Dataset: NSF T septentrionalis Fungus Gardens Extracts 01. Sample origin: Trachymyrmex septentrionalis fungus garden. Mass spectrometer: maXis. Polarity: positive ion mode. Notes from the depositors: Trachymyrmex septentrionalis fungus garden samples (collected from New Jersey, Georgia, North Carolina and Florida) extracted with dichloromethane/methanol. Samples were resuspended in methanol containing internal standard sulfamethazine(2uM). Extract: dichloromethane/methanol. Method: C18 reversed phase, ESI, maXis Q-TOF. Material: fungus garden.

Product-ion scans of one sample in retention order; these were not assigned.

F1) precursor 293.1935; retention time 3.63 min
[194.0912,8], [212.0958,33], [230.1057,100], [230.1412,11], [231.1120,10], [248.1156,64], [257.0644,8], [257.1039,8], [266.0833,11], [291.1642,8]

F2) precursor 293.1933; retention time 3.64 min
[176.1058,12], [183.0002,13], [193.1231,18], [194.0837,20], [212.0993,29], [230.1065,100], [245.1651,12], [248.1105,30], [257.1142,35], [268.0801,12]

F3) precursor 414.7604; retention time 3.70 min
[201.1281,58], [220.0906,99], [233.0807,100], [243.1777,58], [283.1595,58], [290.0603,58], [319.0973,75], [327.0961,78], [357.7694,55], [413.2456,68]

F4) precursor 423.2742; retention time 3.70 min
[182.9988,84], [262.1227,97], [280.9159,96], [288.8332,74], [294.0761,67], [322.9969,74], [331.1727,100], [340.1158,79], [403.2063,82], [405.1814,80]

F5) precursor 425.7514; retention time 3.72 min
[195.1838,41], [261.1272,40], [262.1401,40], [274.8882,39], [296.8794,43], [306.1614,54], [312.0620,42], [321.1181,55], [350.1808,40], [403.7085,100]

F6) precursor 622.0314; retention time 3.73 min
[235.9964,18], [318.1436,18], [327.1202,17], [334.9857,16], [413.9848,15], [487.0510,15], [506.0066,17], [516.2845,14], [540.0091,15], [622.0300,100]

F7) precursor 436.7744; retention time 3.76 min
[177.1110,100], [192.0971,85], [192.1156,58], [214.9591,61], [249.0330,67], [289.1062,58], [300.0242,68], [305.0135,63], [375.2154,82], [410.0635,58]

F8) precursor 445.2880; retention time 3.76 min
[192.1065,70], [207.0445,87], [240.1094,87], [277.0984,83], [306.1584,69], [335.0046,69], [342.9619,71], [355.1774,87], [372.9386,100], [419.2195,77]

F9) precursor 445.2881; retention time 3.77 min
[207.0267,77], [228.1424,78], [251.2112,81], [268.0946,84], [289.9893,93], [305.6705,100], [324.1490,87], [391.1950,91], [425.2335,87], [439.2143,76]

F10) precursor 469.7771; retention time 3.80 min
[177.1125,100], [199.0918,37], [258.0967,40], [259.1252,38], [261.1290,37], [275.1451,41], [278.9926,41], [375.1867,38], [435.2146,44], [463.2580,38]

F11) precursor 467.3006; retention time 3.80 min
[186.1053,78], [245.1283,78], [274.8249,88], [306.1393,84], [313.2025,88], [315.9444,69], [325.1806,73], [329.9585,100], [332.2209,69], [447.2295,68]

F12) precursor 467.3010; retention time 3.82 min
[213.1241,60], [266.9488,79], [284.1827,65], [308.2905,71], [316.1093,54], [345.1577,76], [370.9366,63], [411.2219,100], [436.1960,71], [453.1375,65]

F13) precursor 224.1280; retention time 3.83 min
[182.1183,5], [194.0748,5], [195.0887,19], [196.0891,6], [207.0338,5], [224.1264,100]

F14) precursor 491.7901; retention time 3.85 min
[204.8363,66], [219.1235,65], [257.0790,65], [262.1410,67], [283.1807,91], [303.1471,67], [305.1572,65], [310.9546,72], [347.1396,71], [469.2929,100]

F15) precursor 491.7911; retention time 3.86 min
[207.1036,51], [269.0714,57], [305.2517,62], [331.1813,100], [356.8540,74], [381.7026,55], [386.9879,55], [416.0582,54], [435.1807,62], [479.2386,59]

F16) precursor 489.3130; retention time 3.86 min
[189.0893,91], [201.1194,89], [221.1400,87], [283.1790,74], [348.8376,75], [375.1942,69], [388.0164,82], [440.9281,86], [443.2349,100], [473.1233,69]

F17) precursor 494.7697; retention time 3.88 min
[281.1037,59], [288.2043,87], [299.0633,73], [353.1184,85], [369.1399,63], [385.0505,79], [415.1161,71], [448.1030,86], [456.2975,66], [491.7751,100]

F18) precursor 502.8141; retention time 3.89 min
[204.9812,63], [221.1344,100], [232.9688,61], [253.1190,72], [268.9362,60], [294.0753,96], [328.9021,63], [399.1137,75], [401.9678,62], [501.2129,71]

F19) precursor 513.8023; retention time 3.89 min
[234.0665,58], [239.1454,66], [265.1616,72], [305.1631,82], [393.2090,94], [451.5120,100], [472.1067,64], [475.3954,85], [478.2636,79], [479.2509,71]

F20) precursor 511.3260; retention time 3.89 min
[192.1015,100], [266.0601,54], [302.9499,51], [308.0499,50], [355.4073,51], [412.0386,53], [424.4626,60], [432.8553,50], [433.4909,60], [435.1786,62]

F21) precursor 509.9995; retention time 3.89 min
[196.0823,100], [306.1489,64], [310.0428,59], [350.1971,70], [386.4703,64], [391.1792,59], [395.4862,59], [420.0386,64], [424.9758,74], [507.9987,81]

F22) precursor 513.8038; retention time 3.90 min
[185.0519,62], [196.0862,100], [202.0329,61], [224.9326,51], [231.0620,75], [283.1841,67], [331.1709,61], [346.9542,79], [361.0337,65], [396.4802,61]

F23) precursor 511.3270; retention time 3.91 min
[196.0827,68], [243.1169,54], [302.9635,69], [305.1556,70], [307.1785,100], [315.1511,91], [330.1294,67], [367.0757,69], [436.9419,55], [477.1814,57]

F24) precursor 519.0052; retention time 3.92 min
[274.1744,15], [322.0652,17], [338.9396,17], [352.0014,17], [368.9655,22], [416.0090,27], [416.9019,18], [463.2634,16], [516.2898,100], [516.7847,41]

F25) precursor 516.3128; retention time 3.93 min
[307.1156,45], [333.1567,52], [361.1849,53], [377.4669,63], [395.4779,100], [420.9523,58], [422.9409,50], [424.4655,61], [481.4879,50], [498.2529,61]

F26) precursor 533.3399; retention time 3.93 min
[177.1125,100], [199.1208,52], [221.1369,60], [223.1010,40], [424.9742,41], [433.1147,51], [470.9547,41], [479.2485,44], [497.2079,39], [499.2466,47]

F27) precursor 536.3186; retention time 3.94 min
[177.1116,94], [177.1477,77], [208.1040,77], [300.9733,86], [319.1517,83], [331.2149,84], [347.1682,96], [393.2128,72], [395.0639,89], [483.9711,100]

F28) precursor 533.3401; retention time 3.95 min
[221.1384,100], [263.0663,30], [274.0600,37], [298.9892,33], [331.1826,30], [338.0782,29], [376.1436,34], [385.0793,30], [404.4983,33], [472.2991,32]

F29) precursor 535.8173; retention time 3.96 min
[177.1156,100], [199.0978,55], [229.1852,45], [262.1507,57], [307.1089,59], [311.1822,45], [362.2068,68], [449.2735,45], [513.0698,44], [514.2804,45]

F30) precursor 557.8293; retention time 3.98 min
[239.1458,97], [241.1047,87], [287.1494,95], [305.2548,81], [379.8838,87], [388.8984,84], [408.9048,99], [409.0045,91], [463.2423,89], [525.2788,100]

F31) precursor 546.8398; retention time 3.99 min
[214.1327,92], [240.1487,74], [331.0137,73], [350.0319,79], [363.9918,94], [385.0773,74], [403.2176,100], [493.1991,75], [516.1770,79], [529.1862,81]

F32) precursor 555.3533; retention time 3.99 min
[287.1486,92], [350.0727,91], [371.2156,89], [413.4074,85], [425.9097,79], [475.9886,96], [490.2688,81], [523.2606,87], [529.3087,90], [535.3022,100]

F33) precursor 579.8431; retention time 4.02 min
[177.1098,100], [326.9710,48], [337.0121,37], [381.7061,40], [393.2140,44], [393.9998,37], [400.0417,35], [442.4792,49], [458.8619,43], [560.1730,39]

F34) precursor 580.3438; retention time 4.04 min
[177.1134,92], [327.2040,56], [327.9873,56], [442.4842,59], [470.5012,70], [480.2530,72], [486.0977,55], [491.2367,63], [525.2867,100], [546.2076,60]

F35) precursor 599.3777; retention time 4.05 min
[177.1106,100], [199.1273,41], [203.1307,41], [221.1339,66], [359.2500,50], [399.0125,48], [405.1270,42], [446.7052,43], [553.3781,49], [597.2064,42]

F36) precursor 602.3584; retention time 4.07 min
[177.1162,69], [199.1238,76], [210.1130,76], [311.2059,82], [359.0070,85], [423.0972,70], [455.9856,70], [481.1891,72], [494.8850,100], [567.3015,69]

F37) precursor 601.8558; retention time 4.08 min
[103.0130,72], [177.1110,100], [210.1169,63], [219.1279,53], [239.1437,55], [283.1263,58], [424.4807,70], [450.9799,58], [513.4424,60], [567.3685,75]

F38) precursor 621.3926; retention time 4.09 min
[184.0786,74], [221.1370,64], [265.1668,63], [327.2121,100], [360.1148,73], [435.2268,67], [467.1781,69], [485.0938,63], [523.2722,67], [589.2690,76]

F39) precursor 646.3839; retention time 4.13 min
[188.1090,56], [221.1397,100], [265.1530,49], [327.2054,50], [371.2295,43], [419.2279,63], [421.1519,46], [498.4825,48], [611.3139,49], [625.7570,49]

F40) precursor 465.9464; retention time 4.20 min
[241.1096,60], [259.1008,61], [306.1503,64], [323.2338,60], [328.8155,68], [329.1005,54], [347.1617,55], [367.7033,56], [413.8642,100], [452.9163,54]

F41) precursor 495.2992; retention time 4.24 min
[210.1009,88], [328.1606,99], [386.2317,84], [386.4749,100], [395.4758,85], [422.1765,91], [428.2259,81], [449.2470,82], [462.2870,98], [490.2483,98]

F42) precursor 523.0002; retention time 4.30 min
[249.1293,74], [264.1279,58], [270.8076,69], [312.9737,100], [334.1585,64], [338.8403,61], [355.1837,63], [386.9068,57], [439.2418,61], [486.9524,58]

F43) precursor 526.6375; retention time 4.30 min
[209.1033,79], [282.1568,73], [313.1769,72], [317.1544,66], [321.1178,67], [331.1829,72], [427.2363,100], [450.1738,66], [481.2638,81], [490.1516,67]

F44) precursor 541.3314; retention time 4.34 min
[177.1109,60], [219.1208,45], [386.4779,51], [393.2083,47], [393.2986,44], [433.4787,100], [440.7961,48], [442.4829,84], [451.4806,50], [480.4837,99]

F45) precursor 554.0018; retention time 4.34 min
[174.0843,63], [177.1110,67], [221.1465,97], [232.1257,100], [309.1872,91], [338.8302,64], [349.1801,73], [393.2057,65], [529.2894,66], [552.3000,63]

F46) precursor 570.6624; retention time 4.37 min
[183.0742,37], [188.0676,34], [188.0998,100], [213.0050,32], [221.1432,42], [357.4243,34], [419.2254,38], [493.2765,46], [507.2754,69], [555.2947,47]

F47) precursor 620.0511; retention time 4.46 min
[174.0745,30], [254.1358,29], [275.1960,63], [293.2115,100], [294.2075,33], [299.1470,32], [355.2192,39], [415.3631,29], [463.7644,30], [532.6154,51]

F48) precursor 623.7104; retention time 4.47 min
[177.1087,20], [222.1456,18], [226.7687,20], [229.0313,18], [239.1520,22], [283.1772,18], [415.8483,21], [523.2677,26], [569.3145,17], [622.0289,100]

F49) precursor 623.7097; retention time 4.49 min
[221.1352,15], [290.0791,11], [309.8825,13], [428.3120,22], [469.0757,13], [487.1443,13], [535.2868,13], [552.6163,13], [569.0405,17], [622.0387,100]

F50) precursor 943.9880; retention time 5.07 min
[331.1930,12], [367.8837,13], [424.4673,13], [425.1584,10], [537.6386,12], [612.9999,10], [719.3354,10], [733.8551,10], [833.6501,10], [943.9952,100]

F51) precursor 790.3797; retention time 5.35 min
[267.1176,20], [322.8486,8], [387.1784,64], [388.1903,9], [399.4639,9], [409.1611,100], [410.1674,18], [599.5423,8], [695.0143,7], [760.4197,10]

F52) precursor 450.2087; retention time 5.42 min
[179.1226,13], [188.1443,39], [231.0491,12], [270.1465,14], [278.8246,10], [316.1280,12], [330.1589,21], [390.1862,100], [391.1873,31], [450.2110,46]

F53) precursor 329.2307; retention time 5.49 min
[188.0363,8], [207.0449,11], [241.0854,8], [246.1109,7], [250.0077,6], [269.1150,10], [312.1018,7], [313.2139,10], [313.3288,8], [329.2331,100]

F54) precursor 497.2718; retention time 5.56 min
[220.1743,8], [232.1828,8], [351.2083,6], [385.2012,7], [404.3163,7], [407.0926,6], [449.3366,7], [495.2627,13], [495.2860,12], [497.2726,100]

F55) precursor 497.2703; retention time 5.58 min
[206.1124,12], [311.9941,19], [327.1870,13], [369.2855,12], [387.1989,17], [414.3141,13], [440.3511,14], [495.2736,20], [495.3401,15], [497.2741,100]

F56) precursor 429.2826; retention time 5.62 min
[211.1752,13], [215.1493,12], [236.9010,11], [258.0379,11], [275.1768,12], [307.1552,15], [351.1860,11], [353.2169,9], [414.3493,12], [429.2858,100]

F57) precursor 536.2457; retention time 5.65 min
[188.1438,21], [197.1331,21], [236.1439,22], [310.7518,19], [351.1918,19], [416.2046,57], [417.2069,19], [476.2267,100], [477.2269,41], [536.2399,63]

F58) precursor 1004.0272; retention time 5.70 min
[261.1512,20], [418.7886,14], [471.1778,15], [620.5737,13], [678.5995,17], [684.3467,13], [789.9227,15], [798.3934,14], [943.9928,100], [944.9810,37]

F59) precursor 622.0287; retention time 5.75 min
[185.0977,12], [245.1576,20], [289.0643,10], [368.2182,10], [382.7855,10], [390.2927,9], [540.0123,12], [583.1301,9], [619.3926,11], [622.0306,100]

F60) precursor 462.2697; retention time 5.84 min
[173.0832,22], [174.0843,10], [217.1069,46], [221.0781,9], [255.1572,48], [345.1591,33], [346.1655,13], [407.0237,10], [445.2417,100], [446.2435,31]

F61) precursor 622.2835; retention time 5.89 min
[167.0963,28], [349.9580,27], [442.2123,55], [502.2380,62], [503.2453,30], [562.2601,100], [563.2740,40], [569.2357,21], [587.2983,23], [622.2769,85]

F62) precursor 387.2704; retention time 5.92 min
[195.0991,9], [239.1454,6], [282.0776,6], [294.9515,12], [304.0171,9], [307.0269,10], [343.1809,7], [369.1919,5], [385.1553,7], [387.2718,100]

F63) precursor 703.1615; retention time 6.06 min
[266.1915,10], [267.1959,5], [285.0632,5], [337.0985,4], [389.0425,23], [390.0491,6], [391.0493,6], [407.0577,100], [408.0648,9], [409.0525,31]

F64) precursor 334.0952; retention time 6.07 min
[199.1510,62], [200.7983,61], [233.1879,73], [241.0396,74], [253.0790,67], [285.0515,69], [299.2048,67], [314.2157,83], [315.0403,100], [317.2037,64]

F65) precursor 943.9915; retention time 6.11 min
[214.8813,17], [446.1218,18], [468.8785,19], [480.4734,21], [642.2797,18], [698.7516,16], [737.3129,17], [747.3838,18], [829.0935,17], [943.9855,100]

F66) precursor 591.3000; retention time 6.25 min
[182.0970,6], [261.1519,6], [315.1270,8], [333.1713,13], [351.1533,45], [555.2789,40], [556.2884,12], [573.2855,35], [574.2884,21], [591.2966,100]

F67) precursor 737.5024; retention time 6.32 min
[308.1211,4], [418.1878,3], [423.3038,4], [483.2426,10], [505.1217,4], [506.7405,4], [507.2417,5], [540.2061,5], [599.4991,8], [737.4988,100]

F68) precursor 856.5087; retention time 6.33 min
[283.0220,2], [318.2217,2], [483.2456,88], [484.2507,14], [485.2442,2], [539.3085,4], [539.8156,3], [542.3194,100], [543.3232,26], [544.3224,9]

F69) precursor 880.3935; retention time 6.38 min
[302.1438,8], [319.2211,9], [415.8496,9], [443.2466,15], [820.3638,35], [821.3771,14], [822.3793,8], [827.8365,8], [841.0491,9], [880.3914,100]

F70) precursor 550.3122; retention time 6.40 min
[183.1393,16], [223.9752,14], [251.1424,13], [337.2721,100], [338.2761,26], [433.2304,15], [455.1831,13], [496.1242,14], [528.3165,13], [547.4892,14]

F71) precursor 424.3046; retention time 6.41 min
[292.9748,14], [308.9587,8], [311.1048,11], [359.0987,9], [365.9327,12], [369.2458,8], [371.3216,15], [382.2495,11], [409.0968,15], [424.3053,100]

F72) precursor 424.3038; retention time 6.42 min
[184.0868,13], [193.0495,7], [219.0517,13], [220.1340,10], [228.9789,8], [325.0722,7], [349.2696,8], [358.1811,7], [377.0419,8], [424.3048,100]

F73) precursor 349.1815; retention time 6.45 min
[202.1062,81], [226.1746,88], [232.0286,38], [232.9618,100], [236.0399,50], [253.0809,50], [286.0616,38], [289.1795,56], [347.2546,40]

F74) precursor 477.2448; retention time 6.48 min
[192.0353,12], [254.9040,11], [295.0897,9], [313.1957,8], [313.2666,9], [314.2762,17], [397.1836,25], [398.1906,10], [433.2289,13], [477.2433,100]

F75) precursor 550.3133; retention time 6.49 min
[263.2366,20], [279.1518,12], [285.0920,11], [293.1135,13], [301.1299,10], [302.1473,13], [337.2720,100], [338.2779,26], [361.1762,11], [378.2961,14]

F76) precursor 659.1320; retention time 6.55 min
[223.9550,17], [329.1075,17], [338.1146,22], [339.2124,17], [339.2445,18], [340.2225,22], [341.0625,100], [342.0629,33], [419.2427,20], [578.0408,17]

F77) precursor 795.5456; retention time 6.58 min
[335.1834,10], [415.1264,5], [447.1408,4], [463.2346,5], [497.2135,7], [497.2820,17], [498.2794,5], [757.3298,5], [790.4293,5], [795.5402,100]

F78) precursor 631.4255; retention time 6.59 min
[317.1799,37], [319.2214,10], [320.2356,4], [333.1364,5], [335.1887,100], [336.1963,17], [353.1995,56], [354.2023,13], [371.2156,14], [521.1281,4]

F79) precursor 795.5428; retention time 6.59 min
[233.1776,3], [319.2284,7], [353.2137,3], [497.2885,13], [498.2910,6], [519.7399,3], [570.2766,3], [599.4974,5], [781.0279,3], [795.5422,100]

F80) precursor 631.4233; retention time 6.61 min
[184.0012,10], [317.1751,21], [319.2304,13], [335.1911,100], [336.1894,24], [337.1979,19], [353.2023,54], [354.1980,14], [365.1469,10], [519.1295,9]

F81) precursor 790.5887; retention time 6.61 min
[175.1267,55], [233.1321,79], [341.2058,55], [365.1428,53], [393.1546,70], [417.2574,69], [423.0518,53], [497.2737,100], [553.7762,74], [681.3454,55]

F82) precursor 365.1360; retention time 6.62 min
[179.0199,34], [229.9612,43], [253.0854,32], [284.3002,62], [303.2349,32], [305.0600,35], [311.1391,62], [321.1202,38], [347.1566,100], [349.1849,38]

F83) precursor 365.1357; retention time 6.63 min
[191.1066,38], [203.1422,42], [263.1001,36], [276.1264,52], [282.1657,36], [284.2886,39], [303.8870,47], [308.2959,71], [311.1410,100], [347.1557,66]

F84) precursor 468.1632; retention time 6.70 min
[243.9552,27], [306.0584,39], [307.0633,55], [339.0569,100], [340.0549,25], [345.1454,17], [355.0833,38], [465.2401,26], [466.2549,32], [468.1689,25]

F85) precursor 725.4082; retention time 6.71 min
[254.1403,6], [283.1507,5], [448.0048,5], [499.2876,5], [509.0878,6], [523.0762,5], [583.0760,6], [640.3615,5], [699.7155,5], [725.4049,100]

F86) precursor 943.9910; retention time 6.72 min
[305.9797,12], [346.1956,13], [387.1038,12], [467.2016,14], [487.2613,13], [489.0355,11], [522.3491,14], [728.3715,13], [878.1177,11], [943.9954,100]

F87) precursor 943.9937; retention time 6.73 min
[246.9822,17], [335.1005,12], [447.1264,11], [451.1490,13], [506.0355,11], [583.3284,15], [679.4224,12], [778.8276,13], [829.2247,12], [943.9879,100]

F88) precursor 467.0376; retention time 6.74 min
[193.1043,7], [245.0847,8], [266.0633,6], [300.0515,100], [301.0514,25], [302.0599,10], [307.1602,8], [355.0803,11], [405.7719,8], [427.0067,6]

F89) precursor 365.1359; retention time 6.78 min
[222.9129,10], [237.1599,10], [246.1915,9], [284.2922,7], [293.0796,12], [311.1285,9], [313.2102,14], [353.0285,8], [357.1883,8], [365.1375,100]

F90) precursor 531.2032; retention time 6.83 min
[267.0909,13], [285.1000,16], [303.1112,14], [413.1436,25], [414.1589,5], [451.3298,9], [452.3353,5], [495.2246,72], [496.2336,17], [531.2005,100]

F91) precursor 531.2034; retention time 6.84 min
[285.1054,11], [303.1136,17], [324.2310,11], [413.1488,27], [414.1490,7], [451.3291,29], [477.2077,8], [495.2267,100], [496.2325,16], [531.2024,95]

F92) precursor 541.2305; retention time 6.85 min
[241.1199,17], [248.1734,14], [285.0971,18], [337.1210,14], [385.2026,14], [414.1491,15], [479.2560,39], [480.2653,31], [495.2176,44], [541.2305,100]

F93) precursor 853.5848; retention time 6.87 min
[529.2378,3], [532.0881,2], [594.8937,3], [602.2109,3], [730.4378,3], [732.3165,3], [807.9967,37], [808.9997,9], [839.7340,3], [853.5861,100]

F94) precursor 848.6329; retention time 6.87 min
[175.1315,5], [249.0789,6], [366.1404,5], [429.2008,5], [665.0375,4], [753.0956,4], [777.4849,4], [807.9996,100], [808.9940,20], [810.0323,5]

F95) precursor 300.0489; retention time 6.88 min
[165.9753,9], [166.9678,7], [166.9916,8], [224.0401,12], [225.0469,14], [227.1361,7], [228.9024,8], [268.0126,12], [269.0164,18], [298.3457,100]

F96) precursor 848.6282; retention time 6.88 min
[209.1298,6], [215.1615,6], [233.1768,5], [291.1578,6], [372.1979,5], [502.3344,5], [549.9603,6], [589.5138,5], [807.9979,100], [808.9971,11]

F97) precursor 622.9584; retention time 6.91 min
[221.0733,18], [321.1896,52], [321.2351,19], [322.1983,23], [322.9778,100], [323.9749,49], [324.9683,22], [331.9563,17], [353.9489,18], [374.3109,17]

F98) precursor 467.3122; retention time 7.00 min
[201.1684,7], [245.2114,8], [251.1363,11], [256.2188,7], [309.1902,7], [333.2664,7], [343.1637,7], [397.2052,9], [439.2624,8], [467.3143,100]

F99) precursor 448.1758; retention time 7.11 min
[207.0973,8], [213.1727,7], [232.0412,20], [313.0073,7], [321.1436,7], [394.1530,8], [404.1873,100], [405.1878,29], [405.2331,7], [448.1812,13]

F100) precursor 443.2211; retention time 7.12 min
[184.0448,54], [210.0555,65], [211.0625,31], [228.0712,44], [299.0724,19], [309.1846,19], [368.0723,20], [382.2075,100], [383.2092,36], [441.2718,26]

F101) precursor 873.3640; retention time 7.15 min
[384.2057,2], [404.1855,58], [405.1894,14], [406.1899,5], [407.1896,2], [448.1765,100], [448.2558,3], [449.1795,30], [450.1760,8], [451.1807,3]

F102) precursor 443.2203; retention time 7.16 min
[186.0760,46], [198.0687,13], [210.0592,36], [228.0684,17], [287.1998,24], [382.2001,26], [396.3165,18], [414.3224,100], [415.3246,34], [425.2982,13]

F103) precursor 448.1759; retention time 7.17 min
[191.1007,4], [255.1781,5], [287.2090,6], [301.2143,3], [331.1609,3], [343.2785,6], [404.1841,51], [405.1894,14], [427.3535,7], [448.1760,100]

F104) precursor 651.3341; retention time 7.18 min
[296.0266,2], [355.2086,2], [448.1712,2], [467.3667,2], [564.0694,2], [565.2018,2], [575.2253,1], [581.3259,2], [633.4268,2], [651.3345,100]

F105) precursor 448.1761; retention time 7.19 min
[197.1322,5], [232.0425,5], [249.0559,3], [269.1946,4], [287.2014,4], [394.1914,5], [404.1857,64], [405.1852,19], [427.3572,5], [448.1757,100]

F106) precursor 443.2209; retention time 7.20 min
[184.0427,35], [210.0590,100], [228.0654,69], [254.1769,32], [272.0616,79], [287.2013,12], [376.1851,10], [382.2038,72], [383.2044,17], [409.3447,14]

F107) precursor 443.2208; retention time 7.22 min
[184.0400,22], [210.0569,57], [211.0551,15], [228.0683,45], [230.0603,11], [254.1867,11], [272.0574,100], [382.2124,68], [393.1905,21], [441.2646,18]

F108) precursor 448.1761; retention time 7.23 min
[173.1312,8], [185.1306,4], [191.1442,7], [227.1024,4], [232.0399,6], [255.2121,4], [300.0494,7], [404.1856,47], [405.1964,10], [448.1770,100]

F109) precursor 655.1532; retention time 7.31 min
[269.2589,11], [292.9659,8], [354.9438,100], [355.9506,18], [356.9443,20], [387.1313,9], [425.9404,9], [439.0873,9], [449.1720,14], [518.1367,8]

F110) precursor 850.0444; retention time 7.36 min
[240.1455,5], [263.2489,7], [283.2649,20], [394.8242,5], [423.1696,5], [423.2762,5], [469.2306,5], [547.7132,5], [807.9962,100], [809.0101,12]

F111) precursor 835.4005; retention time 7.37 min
[283.2634,10], [291.1824,10], [467.2716,8], [514.1418,8], [575.5024,17], [575.5342,21], [577.5139,9], [737.4709,8], [807.9954,16], [835.3969,100]

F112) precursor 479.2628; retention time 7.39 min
[189.0493,65], [205.0327,35], [206.0401,43], [317.1620,27], [325.2192,31], [334.9174,21], [350.1530,86], [351.1535,25], [367.1370,82], [479.2675,100]

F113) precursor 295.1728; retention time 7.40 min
[191.0863,13], [196.0167,13], [217.1557,10], [223.1004,13], [239.1757,11], [240.0593,13], [247.0748,11], [267.0865,17], [268.0941,10], [282.1071,100]

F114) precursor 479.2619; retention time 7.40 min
[189.0513,46], [205.0287,23], [206.0373,12], [317.1531,18], [318.1609,19], [319.1667,12], [350.1516,100], [351.1487,16], [367.1370,42], [479.2615,40]

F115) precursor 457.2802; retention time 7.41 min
[179.0512,16], [179.0859,3], [229.1592,4], [277.1620,71], [278.1628,15], [279.1568,5], [295.1724,100], [296.1772,18], [297.1718,7], [438.2963,3]

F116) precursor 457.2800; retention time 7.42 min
[165.0399,4], [173.1003,2], [179.0535,19], [210.0557,2], [243.1758,4], [277.1621,59], [278.1626,14], [295.1730,100], [296.1745,17], [297.1747,6]

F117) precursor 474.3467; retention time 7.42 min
[179.0585,5], [179.0790,5], [201.1216,4], [234.2926,5], [277.1642,44], [295.1722,100], [296.1823,20], [297.1700,9], [305.2288,5], [414.1507,5]

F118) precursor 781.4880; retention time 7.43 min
[184.0735,24], [189.0496,3], [283.2630,5], [317.1550,6], [319.1670,3], [350.1529,8], [367.1424,4], [479.2633,100], [480.2640,26], [481.2605,13]
